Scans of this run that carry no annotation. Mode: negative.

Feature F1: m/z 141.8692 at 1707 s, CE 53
61.989:99 66.081:88 71.984:92 72.033:100 95.919:92 138.023:93

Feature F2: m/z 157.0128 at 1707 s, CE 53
60.047:30 79.691:35 80.772:28 89.025:100 96.841:36 117.539:41

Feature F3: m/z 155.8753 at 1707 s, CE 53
51.546:12 51.798:12 52.035:14 57.976:100 60.102:15 86.448:17 100.242:15 140.413:16 155.876:25

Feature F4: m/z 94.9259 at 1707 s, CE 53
52.519:79 56.776:97 79.603:92 81.778:100

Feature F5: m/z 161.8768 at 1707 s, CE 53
53.591:96 54.540:72 56.744:78 63.769:85 69.509:96 90.712:81 112.041:100 117.510:88 133.452:91

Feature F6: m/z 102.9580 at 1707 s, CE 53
62.236:88 66.354:96 67.421:88 97.004:100

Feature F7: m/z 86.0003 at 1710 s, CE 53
51.072:17 54.926:15 86.000:100

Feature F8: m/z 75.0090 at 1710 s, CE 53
67.511:21 75.009:100

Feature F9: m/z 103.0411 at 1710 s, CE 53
52.396:83 53.627:67 57.035:96 86.056:79 103.041:100

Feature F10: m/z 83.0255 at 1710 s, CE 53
64.859:33 70.075:32 83.026:100

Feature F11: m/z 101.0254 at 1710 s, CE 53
78.302:81 81.453:77 82.605:95 98.552:100

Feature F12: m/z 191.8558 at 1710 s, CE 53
67.800:47 91.975:58 100.941:45 121.447:48 145.863:100

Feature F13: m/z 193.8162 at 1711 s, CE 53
50.754:39 57.696:40 66.821:41 76.591:42 91.975:58 112.490:49 123.445:49 144.072:48 158.848:100 165.607:47

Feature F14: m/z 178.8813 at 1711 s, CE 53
56.445:12 57.976:100 79.057:13 97.472:14 140.455:16

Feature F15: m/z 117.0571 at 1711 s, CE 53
59.068:24 91.976:37 99.927:100

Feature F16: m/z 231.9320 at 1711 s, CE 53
62.351:62 65.159:77 72.220:71 75.365:69 88.025:71 91.921:72 155.547:76 193.383:73 198.410:100 216.113:81

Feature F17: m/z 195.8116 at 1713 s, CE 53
52.557:4 78.156:5 109.107:5 137.777:5 160.843:100 195.812:27

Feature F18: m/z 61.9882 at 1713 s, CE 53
61.988:100

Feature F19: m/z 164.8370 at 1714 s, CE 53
51.049:26 51.999:27 97.081:31 138.886:31 149.139:32 164.837:100

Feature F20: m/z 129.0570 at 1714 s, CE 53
56.843:87 57.425:81 59.882:100 66.987:82 95.743:85

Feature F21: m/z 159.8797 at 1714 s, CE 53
51.238:25 56.221:28 56.414:29 57.233:25 77.375:36 84.605:36 121.108:34 131.362:38 141.869:100 159.879:48

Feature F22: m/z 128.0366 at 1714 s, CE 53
64.422:87 118.940:100

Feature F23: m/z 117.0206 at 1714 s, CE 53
62.840:25 73.897:32 84.429:32 99.927:100

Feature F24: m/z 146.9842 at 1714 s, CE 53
60.615:4 61.988:100 79.332:4 81.956:4 124.060:5 127.823:4

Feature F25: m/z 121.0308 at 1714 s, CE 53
50.249:26 56.880:33 74.693:30 81.297:35 104.856:32 109.022:36 121.031:100

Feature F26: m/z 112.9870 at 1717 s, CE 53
59.618:12 68.208:12 68.996:100 75.763:11 82.128:12 88.352:12 91.977:12

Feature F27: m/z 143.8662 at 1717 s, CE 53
56.381:78 57.492:85 59.721:90 65.918:89 78.216:97 89.067:100

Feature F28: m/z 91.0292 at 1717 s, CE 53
80.002:87 91.030:100

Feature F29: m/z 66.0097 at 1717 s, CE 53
50.113:5 50.749:5 66.010:100

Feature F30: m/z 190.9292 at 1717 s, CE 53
51.240:100 51.654:80 57.104:70 92.836:92 109.994:88

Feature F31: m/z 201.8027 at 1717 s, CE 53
87.981:37 128.856:38 164.837:100 201.803:56

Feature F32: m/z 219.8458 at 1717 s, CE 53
77.044:30 88.072:28 184.878:49 202.888:38 219.846:100

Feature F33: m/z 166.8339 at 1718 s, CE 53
62.980:63 68.990:67 86.930:73 150.054:100

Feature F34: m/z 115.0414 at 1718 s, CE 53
62.723:84 65.823:81 67.895:100 85.538:86 104.670:99

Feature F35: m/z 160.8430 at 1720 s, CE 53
71.305:9 71.674:8 82.264:10 84.547:7 87.733:6 102.661:8 160.843:100

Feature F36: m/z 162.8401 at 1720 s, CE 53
91.974:11 94.113:6 145.915:6 162.840:100

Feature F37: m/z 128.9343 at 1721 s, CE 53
63.145:81 82.755:89 91.936:88 98.921:91 112.893:100

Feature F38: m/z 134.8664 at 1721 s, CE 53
57.235:22 59.371:29 134.866:100

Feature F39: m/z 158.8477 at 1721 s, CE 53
52.958:81 73.657:84 101.591:100

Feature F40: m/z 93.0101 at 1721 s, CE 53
59.270:92 61.810:85 71.666:100

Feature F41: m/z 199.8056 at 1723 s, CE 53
142.107:9 162.840:89 164.837:100 199.806:40

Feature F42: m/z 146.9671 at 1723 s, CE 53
52.190:4 53.066:4 61.988:100 69.495:5 82.745:5 111.434:5 143.250:5

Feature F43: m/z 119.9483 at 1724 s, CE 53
53.987:8 61.988:100 63.806:10 66.810:9 70.263:9 99.208:11 107.358:8 107.636:12 112.423:10 115.819:11

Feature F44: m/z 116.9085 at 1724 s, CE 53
59.065:15 61.005:17 99.927:100

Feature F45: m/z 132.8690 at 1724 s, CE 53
54.105:22 59.909:21 67.821:26 76.679:26 101.971:28 128.235:27 132.869:100

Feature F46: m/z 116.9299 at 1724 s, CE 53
63.375:20 66.680:17 66.684:18 89.653:24 91.077:21 99.927:100 116.930:72

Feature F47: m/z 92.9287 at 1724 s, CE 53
50.566:71 55.249:69 55.373:69 58.528:68 65.015:98 80.645:100

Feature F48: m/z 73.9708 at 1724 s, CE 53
52.811:91 61.859:92 64.187:95 71.294:100

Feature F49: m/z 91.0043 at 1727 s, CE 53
57.477:79 60.808:78 62.932:100 63.075:80 79.378:83

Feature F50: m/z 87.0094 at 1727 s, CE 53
57.785:47 68.281:56 87.010:100

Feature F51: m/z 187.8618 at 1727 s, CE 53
52.954:8 61.988:100 120.031:10 141.869:95 159.880:56

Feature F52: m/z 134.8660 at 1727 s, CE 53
52.804:36 55.381:37 69.787:34 90.574:38 134.867:100

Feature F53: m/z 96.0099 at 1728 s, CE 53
55.437:40 68.014:100 78.800:48

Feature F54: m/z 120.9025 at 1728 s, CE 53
64.729:76 68.478:100 75.059:79 87.122:95

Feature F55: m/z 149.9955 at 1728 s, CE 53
55.259:66 55.665:73 61.061:83 74.211:74 78.504:76 101.394:88 117.315:100

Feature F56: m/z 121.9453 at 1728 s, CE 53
54.492:30 61.890:31 61.988:100 63.175:33 69.227:31 111.314:42

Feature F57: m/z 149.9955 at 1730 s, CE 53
72.503:31 100.907:33 101.299:39 106.006:52 149.996:100

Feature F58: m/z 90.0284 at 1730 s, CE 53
62.986:13 71.059:16 88.013:16 90.029:100

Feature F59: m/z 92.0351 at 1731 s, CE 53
59.334:13 74.015:15 80.153:15 92.035:100

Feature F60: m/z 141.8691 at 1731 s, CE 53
53.558:75 66.228:80 68.669:76 69.931:100 72.628:79 103.007:92 122.797:83

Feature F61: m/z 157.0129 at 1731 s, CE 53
59.661:43 74.609:46 78.378:45 87.459:47 89.025:100 90.576:46 104.406:46 116.435:44 121.813:51 122.757:44

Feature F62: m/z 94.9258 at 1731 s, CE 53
57.395:88 58.979:79 72.804:84 73.078:94 93.197:100

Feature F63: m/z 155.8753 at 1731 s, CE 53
54.172:23 57.975:100 59.800:25 90.457:32

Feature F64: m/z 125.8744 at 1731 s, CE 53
74.308:100 100.642:94 104.498:84 112.607:91

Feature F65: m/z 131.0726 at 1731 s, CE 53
55.301:71 61.891:86 72.671:75 76.400:88 87.410:96 105.214:89 121.787:100

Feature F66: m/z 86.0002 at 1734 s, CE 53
55.991:17 59.878:16 62.204:18 76.292:19 84.123:20 86.000:100

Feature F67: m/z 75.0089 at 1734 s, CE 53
54.058:21 55.239:23 57.711:21 59.984:18 75.009:100

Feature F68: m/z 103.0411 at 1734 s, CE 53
50.207:83 53.921:87 57.034:100 58.911:83 68.629:91

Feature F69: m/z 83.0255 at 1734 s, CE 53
57.522:31 83.026:100

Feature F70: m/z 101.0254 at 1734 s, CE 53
56.688:84 56.794:86 57.217:83 75.202:100

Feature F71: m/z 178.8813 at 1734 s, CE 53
53.209:40 56.719:43 57.976:100 77.404:46 90.202:48 136.076:52

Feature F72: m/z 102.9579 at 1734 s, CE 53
56.130:84 56.547:90 61.333:100 62.302:87 77.219:92

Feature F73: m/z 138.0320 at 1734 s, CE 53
50.990:70 56.764:58 58.129:61 58.621:67 61.043:66 63.560:62 91.976:100 114.598:76

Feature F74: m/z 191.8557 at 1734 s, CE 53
56.014:73 61.988:100 91.974:95 118.057:77 154.149:80

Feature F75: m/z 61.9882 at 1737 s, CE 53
61.988:100

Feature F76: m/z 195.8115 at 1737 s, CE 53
58.292:8 83.601:9 95.101:8 100.743:9 160.843:100 195.812:37

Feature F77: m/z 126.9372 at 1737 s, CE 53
56.113:67 65.832:59 75.540:74 86.842:69 91.974:100 102.242:66 106.119:68 110.483:61

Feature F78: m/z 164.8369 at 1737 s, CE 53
52.810:21 71.349:22 158.384:27 164.837:100

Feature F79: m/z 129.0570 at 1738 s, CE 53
59.219:96 88.999:100

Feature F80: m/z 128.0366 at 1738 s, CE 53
62.933:100 71.164:86

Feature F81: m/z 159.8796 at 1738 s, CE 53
57.976:65 58.869:62 66.745:61 69.353:52 141.869:100

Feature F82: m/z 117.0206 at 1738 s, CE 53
56.028:16 73.030:30 99.927:100

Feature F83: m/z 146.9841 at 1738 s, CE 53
61.988:100 67.934:3 104.968:5 141.084:6

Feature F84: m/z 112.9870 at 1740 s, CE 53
62.904:12 68.996:100 73.479:12 95.327:13 109.055:13

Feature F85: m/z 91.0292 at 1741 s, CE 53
53.389:43 55.508:53 63.793:47 73.049:47 86.587:53 91.030:100

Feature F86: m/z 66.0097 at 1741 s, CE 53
52.053:5 56.133:4 66.010:100

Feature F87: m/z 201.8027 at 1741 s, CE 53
57.789:76 68.410:84 69.569:72 77.039:80 80.683:89 113.640:90 161.135:100

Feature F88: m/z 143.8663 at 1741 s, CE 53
50.316:78 54.526:93 56.028:100 59.941:90

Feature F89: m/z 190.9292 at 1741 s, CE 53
80.122:88 81.706:85 87.671:100 91.276:95 98.709:86 102.950:91 109.768:88

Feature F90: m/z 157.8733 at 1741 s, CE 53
50.006:36 57.976:100 76.810:41 101.504:40 112.828:45

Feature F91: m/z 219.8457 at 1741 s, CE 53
51.607:67 57.596:70 62.174:70 62.910:70 74.872:80 93.264:78 96.344:77 108.262:80 136.777:74 176.474:100

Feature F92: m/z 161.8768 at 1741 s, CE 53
62.580:98 95.295:100

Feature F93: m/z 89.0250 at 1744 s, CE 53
71.014:2 87.009:2 89.025:100

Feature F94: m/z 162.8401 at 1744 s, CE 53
78.609:8 82.298:8 91.975:10 119.452:9 162.840:100

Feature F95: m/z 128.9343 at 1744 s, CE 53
68.108:80 81.589:91 86.477:97 88.741:96 105.337:100

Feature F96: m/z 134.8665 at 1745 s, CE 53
65.356:36 66.548:44 68.441:38 78.144:44 103.551:46 111.556:46 132.707:41 134.866:100

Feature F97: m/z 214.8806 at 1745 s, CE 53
61.988:100 112.000:65 122.896:88 133.117:70

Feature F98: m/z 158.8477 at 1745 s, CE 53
53.575:80 87.952:100 126.397:96 143.654:85

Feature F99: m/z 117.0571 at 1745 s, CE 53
60.086:21 91.974:24 99.927:100 109.961:25

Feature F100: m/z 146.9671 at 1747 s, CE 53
51.339:3 55.750:4 57.847:4 61.988:100 82.709:4 86.737:4 114.986:5

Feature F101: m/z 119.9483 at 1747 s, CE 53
57.248:8 57.556:8 59.201:8 61.032:8 61.988:100 96.982:8

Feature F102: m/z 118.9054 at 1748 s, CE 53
54.074:72 58.575:82 67.753:80 102.548:100

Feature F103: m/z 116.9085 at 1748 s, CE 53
50.832:16 51.554:16 58.912:21 60.464:17 75.620:22 77.403:18 99.927:100 107.542:21

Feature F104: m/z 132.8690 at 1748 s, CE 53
50.371:39 69.820:39 72.706:49 77.067:51 114.125:50 132.869:100

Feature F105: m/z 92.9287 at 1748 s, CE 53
65.982:100 79.017:89 89.916:96

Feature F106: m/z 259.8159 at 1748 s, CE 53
60.890:71 89.036:78 111.122:84 237.878:100

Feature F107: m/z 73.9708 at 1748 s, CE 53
56.336:88 62.032:100

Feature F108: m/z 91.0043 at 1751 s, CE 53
51.089:90 61.144:97 63.612:76 72.000:100 80.290:85

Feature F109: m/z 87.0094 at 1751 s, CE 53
51.938:68 58.536:74 87.010:100

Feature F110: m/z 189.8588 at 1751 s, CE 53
54.896:26 61.988:98 88.869:30 143.866:100 161.877:89

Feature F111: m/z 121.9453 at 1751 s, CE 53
61.988:100 64.036:30 84.500:33 101.697:34 112.092:39

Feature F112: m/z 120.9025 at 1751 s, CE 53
58.818:81 61.136:90 66.548:90 66.874:85 69.866:96 77.396:88 80.849:78 90.824:100

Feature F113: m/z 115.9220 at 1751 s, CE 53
81.520:77 99.927:100

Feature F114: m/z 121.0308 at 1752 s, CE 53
56.158:82 70.854:100 74.969:86

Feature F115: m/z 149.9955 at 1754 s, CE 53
79.016:46 80.028:65 106.006:100 141.831:47 149.996:98

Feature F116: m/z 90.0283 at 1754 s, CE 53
50.373:15 57.218:18 63.861:14 64.073:17 68.988:16 75.678:15 77.141:17 85.614:22 90.029:100

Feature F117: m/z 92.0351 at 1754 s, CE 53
73.600:13 74.557:16 78.900:16 88.038:14 92.035:100

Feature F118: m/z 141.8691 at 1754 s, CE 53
56.432:89 57.358:89 96.911:89 96.953:98 103.544:94 107.347:100 122.120:100

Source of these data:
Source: Rattus norvegicus
Mass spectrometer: Thermo Q Exactive Orbitrap
Treatment: fluoxetine
Time: 3 weeks treatment
Dose: 15 mg/kg/day
Material: serum
Health: control (group housed)
Sample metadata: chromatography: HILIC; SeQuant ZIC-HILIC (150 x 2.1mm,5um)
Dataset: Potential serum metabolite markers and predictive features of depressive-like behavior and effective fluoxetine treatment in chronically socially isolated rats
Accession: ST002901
